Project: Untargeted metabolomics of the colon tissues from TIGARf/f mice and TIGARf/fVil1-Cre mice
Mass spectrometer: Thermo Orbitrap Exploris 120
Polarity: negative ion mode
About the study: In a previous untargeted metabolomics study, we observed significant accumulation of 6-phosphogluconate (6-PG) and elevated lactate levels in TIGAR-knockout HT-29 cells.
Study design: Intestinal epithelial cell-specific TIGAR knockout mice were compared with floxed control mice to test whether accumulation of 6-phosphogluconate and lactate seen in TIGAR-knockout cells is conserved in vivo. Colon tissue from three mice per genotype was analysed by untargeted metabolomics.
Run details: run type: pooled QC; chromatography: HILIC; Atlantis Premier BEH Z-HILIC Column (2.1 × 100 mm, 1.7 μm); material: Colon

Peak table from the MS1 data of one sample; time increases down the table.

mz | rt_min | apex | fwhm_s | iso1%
111.0200 | 1.29 | 4.5e6 | 1 | 6
370.9741 | 1.30 | 1.1e6 | 2 | 11
215.8377 | 1.30 | 4.3e5 | 3 | -
543.3187 | 1.30 | 4.2e5 | 5 | -
112.0517 | 1.31 | 1.2e6 | 2 | -
121.0295 | 1.31 | 9.2e5 | 1 | -
203.0866 | 1.31 | 7.2e5 | 12 | -
111.0200 | 1.31 | 4.7e6 | 1 | -
220.0088 | 1.31 | 1.3e6 | 6 | -
116.9286 | 1.31 | 9.9e5 | 7 | -
92.0254 | 1.31 | 2.1e6 | 4 | -
119.9761 | 1.31 | 1.9e6 | 3 | -
136.0283 | 1.31 | 1.2e6 | 4 | -
146.9660 | 1.31 | 9.7e5 | 8 | -
202.0788 | 1.32 | 1.5e6 | 12 | -
87.0451 | 1.32 | 1.1e6 | 3 | -
112.0405 | 1.32 | 9.5e5 | 7 | -
243.0543 | 1.32 | 5.8e5 | 3 | -
147.0300 | 1.33 | 2.6e6 | 2 | -
202.0721 | 1.33 | 2.0e6 | 5 | -
121.0296 | 1.33 | 1.6e6 | 4 | 8
112.0517 | 1.33 | 1.6e6 | 2 | -
92.0254 | 1.35 | 2.0e6 | 1 | -
112.0517 | 1.35 | 1.6e6 | 3 | 6
153.0308 | 1.35 | 1.3e6 | 1 | -
85.0043 | 1.36 | 6.4e5 | 8 | -
750.4309 | 1.36 | 5.7e5 | 10 | -
119.9761 | 1.36 | 1.9e6 | 5 | -
168.9133 | 1.36 | 9.7e5 | 6 | -
182.0459 | 1.36 | 4.8e5 | 12 | -
401.0823 | 1.36 | 4.3e6 | 10 | -
417.0563 | 1.36 | 9.3e5 | 10 | 18
110.0248 | 1.37 | 4.3e6 | 4 | 6
667.1344 | 1.37 | 1.3e6 | 8 | 31
116.9286 | 1.37 | 1.1e6 | 2 | -
245.0661 | 1.37 | 1.1e6 | 12 | -
202.1085 | 1.37 | 1.0e6 | 7 | -
559.1033 | 1.37 | 7.9e5 | 9 | -
83.0251 | 1.37 | 7.5e5 | 15 | -
342.9870 | 1.37 | 1.3e6 | 9 | 12
151.0401 | 1.37 | 5.0e5 | 8 | -
487.1317 | 1.38 | 4.9e6 | 5 | 23
111.0201 | 1.38 | 4.4e6 | 5 | -
92.0254 | 1.38 | 2.8e6 | 2 | -
117.0558 | 1.38 | 2.3e6 | 1 | -
140.0354 | 1.38 | 1.0e6 | 7 | -
220.0649 | 1.38 | 8.6e5 | 7 | -
402.0859 | 1.38 | 6.6e5 | 6 | -
857.4586 | 1.38 | 4.7e5 | 11 | 62
131.0714 | 1.38 | 4.7e6 | 4 | 8
379.1003 | 1.38 | 4.6e6 | 5 | 15
375.1404 | 1.38 | 2.3e6 | 4 | 20
152.0354 | 1.38 | 2.0e6 | 4 | 10
116.9286 | 1.38 | 1.4e6 | 2 | -
749.4275 | 1.38 | 1.3e6 | 10 | -
181.9952 | 1.38 | 1.0e6 | 5 | -
210.0078 | 1.38 | 8.6e5 | 11 | -
244.0599 | 1.38 | 7.4e5 | 12 | -
85.0043 | 1.38 | 7.0e5 | 4 | -
619.2889 | 1.38 | 6.9e5 | 9 | -
126.9051 | 1.38 | 6.3e5 | 2 | -
192.0666 | 1.38 | 5.8e5 | 5 | -
204.0336 | 1.38 | 4.9e5 | 5 | -
292.0497 | 1.38 | 4.6e5 | 8 | -
194.0492 | 1.39 | 9.9e5 | 3 | -
92.0254 | 1.39 | 2.5e6 | 3 | -
683.1083 | 1.39 | 5.4e5 | 9 | -
136.0283 | 1.40 | 1.5e6 | 4 | -
825.1549 | 1.40 | 5.5e5 | 6 | -
111.0201 | 1.40 | 3.8e6 | 1 | -
483.0856 | 1.40 | 1.1e6 | 10 | -
172.0979 | 1.40 | 8.3e5 | 14 | -
473.1453 | 1.40 | 6.5e5 | 9 | 26
234.9566 | 1.40 | 4.6e5 | 9 | -
423.0643 | 1.40 | 4.3e5 | 7 | -
418.0923 | 1.40 | 4.2e5 | 4 | 24
575.0772 | 1.41 | 4.2e5 | 9 | 31
111.0201 | 1.41 | 3.5e6 | 2 | -
121.0295 | 1.41 | 1.0e6 | 1 | -
397.1362 | 1.41 | 6.9e5 | 4 | -
126.9051 | 1.41 | 6.8e5 | 5 | -
257.1760 | 1.41 | 5.9e5 | 8 | -
158.0823 | 1.42 | 6.2e5 | 6 | -
361.1248 | 1.42 | 1.5e6 | 4 | 15
119.9762 | 1.43 | 1.6e6 | 4 | -
309.0257 | 1.43 | 7.4e5 | 9 | 14
112.0405 | 1.43 | 1.1e6 | 2 | -
190.0544 | 1.43 | 6.3e5 | 3 | -
571.2891 | 1.43 | 4.9e5 | 13 | -
375.0544 | 1.43 | 4.2e5 | 3 | 17
112.0517 | 1.44 | 1.6e6 | 7 | -
89.0244 | 1.44 | 1.2e6 | 12 | -
71.0503 | 1.44 | 1.1e6 | 5 | -
121.0296 | 1.44 | 9.9e5 | 3 | -
167.9795 | 1.44 | 7.9e5 | 3 | -
153.0670 | 1.44 | 6.5e5 | 5 | 14
191.0733 | 1.44 | 5.0e5 | 6 | -
217.0344 | 1.44 | 4.7e5 | 4 | -
168.9894 | 1.45 | 2.3e6 | 9 | -
220.0089 | 1.45 | 8.8e5 | 3 | 6
146.9660 | 1.45 | 8.5e5 | 2 | -
128.0354 | 1.45 | 4.6e5 | 13 | -
88.0404 | 1.45 | 4.5e5 | 10 | -
202.0722 | 1.46 | 2.7e6 | 7 | -
321.0196 | 1.46 | 4.8e5 | 2 | -
238.0489 | 1.46 | 4.7e5 | 4 | -
217.0890 | 1.46 | 9.6e5 | 4 | 10
190.0545 | 1.47 | 6.1e5 | 3 | -
85.0044 | 1.47 | 5.4e5 | 11 | -
263.0233 | 1.47 | 8.0e5 | 3 | 10
71.0139 | 1.47 | 5.0e5 | 4 | -
141.0170 | 1.49 | 1.5e6 | 8 | -
201.0256 | 1.50 | 5.3e5 | 5 | -
161.9136 | 1.51 | 5.9e5 | 1 | -
152.9114 | 1.51 | 5.3e5 | 1 | -
245.8948 | 1.53 | 4.7e6 | 4 | 5
210.9498 | 1.53 | 3.8e6 | 3 | 15
676.3848 | 1.53 | 1.3e6 | 5 | 36
152.9114 | 1.53 | 1.2e6 | 2 | -
161.9136 | 1.53 | 8.5e5 | 1 | -
112.0517 | 1.53 | 8.0e5 | 4 | -
106.9185 | 1.53 | 4.4e5 | 3 | -
401.8983 | 1.53 | 4.2e5 | 4 | -
131.0714 | 1.53 | 1.2e6 | 4 | -
225.9266 | 1.53 | 8.6e5 | 4 | -
231.9436 | 1.53 | 6.5e5 | 5 | -
761.3624 | 1.53 | 4.6e5 | 4 | 41
88.0404 | 1.54 | 4.7e5 | 2 | -
87.0451 | 1.55 | 4.2e6 | 3 | -
168.9894 | 1.55 | 2.1e6 | 2 | -
142.9986 | 1.55 | 6.1e5 | 2 | -
99.0088 | 1.55 | 4.6e5 | 4 | -
152.9114 | 1.55 | 1.0e6 | 3 | -
173.0091 | 1.55 | 4.4e5 | 3 | -
117.0558 | 1.56 | 2.8e6 | 3 | -
112.0517 | 1.56 | 7.1e5 | 1 | -
87.0451 | 1.57 | 4.9e6 | 2 | -
254.0154 | 1.58 | 1.9e6 | 12 | 9
99.0088 | 1.58 | 6.1e5 | 2 | -
142.9986 | 1.59 | 9.7e5 | 2 | -
168.9894 | 1.59 | 2.0e6 | 2 | -
99.0088 | 1.59 | 8.6e5 | 1 | -
142.9986 | 1.60 | 1.6e6 | 1 | -
173.0092 | 1.60 | 1.5e6 | 2 | -
72.9931 | 1.60 | 1.2e6 | 2 | -
99.0088 | 1.61 | 1.1e6 | 1 | -
135.0313 | 1.61 | 4.4e5 | 3 | -
72.9931 | 1.63 | 1.5e6 | 1 | 3
99.0088 | 1.63 | 1.4e6 | 3 | 6
71.0139 | 1.63 | 5.9e5 | 4 | 4
141.0170 | 1.63 | 2.2e6 | 5 | 5
226.9964 | 1.63 | 1.0e6 | 8 | 9
129.0194 | 1.63 | 1.0e6 | 7 | -
190.0543 | 1.63 | 6.9e5 | 4 | 9
100.0040 | 1.63 | 6.2e5 | 5 | 7
142.9986 | 1.64 | 2.5e6 | 4 | 6
173.0092 | 1.64 | 2.3e6 | 5 | 8
111.0088 | 1.64 | 4.3e5 | 4 | 7
112.9881 | 1.64 | 4.1e5 | 7 | 7
71.0139 | 1.64 | 6.1e5 | 2 | 4
88.0404 | 1.64 | 5.0e5 | 6 | -
146.9660 | 1.65 | 7.2e5 | 2 | -
176.0387 | 1.66 | 7.2e5 | 5 | 7
112.0517 | 1.66 | 6.4e5 | 4 | -
85.0043 | 1.66 | 4.9e5 | 3 | -
177.0227 | 1.66 | 7.0e5 | 5 | -
152.0232 | 1.66 | 6.8e5 | 2 | -
141.0171 | 1.67 | 1.6e6 | 2 | -
165.0557 | 1.67 | 5.6e5 | 2 | -
236.0041 | 1.67 | 1.9e6 | 8 | 6
99.0088 | 1.67 | 1.2e6 | 3 | -
89.0244 | 1.68 | 1.5e6 | 9 | -
85.0044 | 1.68 | 5.3e5 | 1 | -
168.9894 | 1.68 | 1.8e6 | 5 | -
180.0336 | 1.68 | 4.3e6 | 7 | 6
85.0295 | 1.68 | 6.8e5 | 8 | -
341.0148 | 1.68 | 4.2e5 | 5 | 12
325.0416 | 1.69 | 3.3e6 | 4 | 12
108.0204 | 1.69 | 3.1e6 | 1 | -
165.0557 | 1.69 | 7.1e5 | 3 | 12
190.0543 | 1.69 | 6.6e5 | 2 | -
250.9514 | 1.70 | 1.6e6 | 13 | -
142.9986 | 1.70 | 1.2e6 | 1 | -
112.0517 | 1.70 | 6.0e5 | 1 | -
176.0387 | 1.70 | 4.8e5 | 2 | -
87.0451 | 1.70 | 2.0e6 | 3 | -
89.0244 | 1.70 | 1.6e6 | 2 | -
152.0235 | 1.70 | 8.8e5 | 1 | -
190.0543 | 1.70 | 6.4e5 | 2 | -
88.0404 | 1.70 | 5.0e5 | 6 | -
119.9761 | 1.70 | 4.7e5 | 16 | -
337.0338 | 1.72 | 8.8e5 | 4 | -
99.0088 | 1.72 | 1.0e6 | 5 | -
349.0252 | 1.72 | 5.5e5 | 3 | 10
165.0141 | 1.73 | 9.9e5 | 2 | 8
201.0255 | 1.73 | 9.0e5 | 13 | -
112.0517 | 1.73 | 6.1e5 | 2 | -
247.9959 | 1.73 | 1.4e6 | 7 | -
142.9986 | 1.73 | 1.2e6 | 4 | -
71.0138 | 1.73 | 6.4e5 | 1 | -
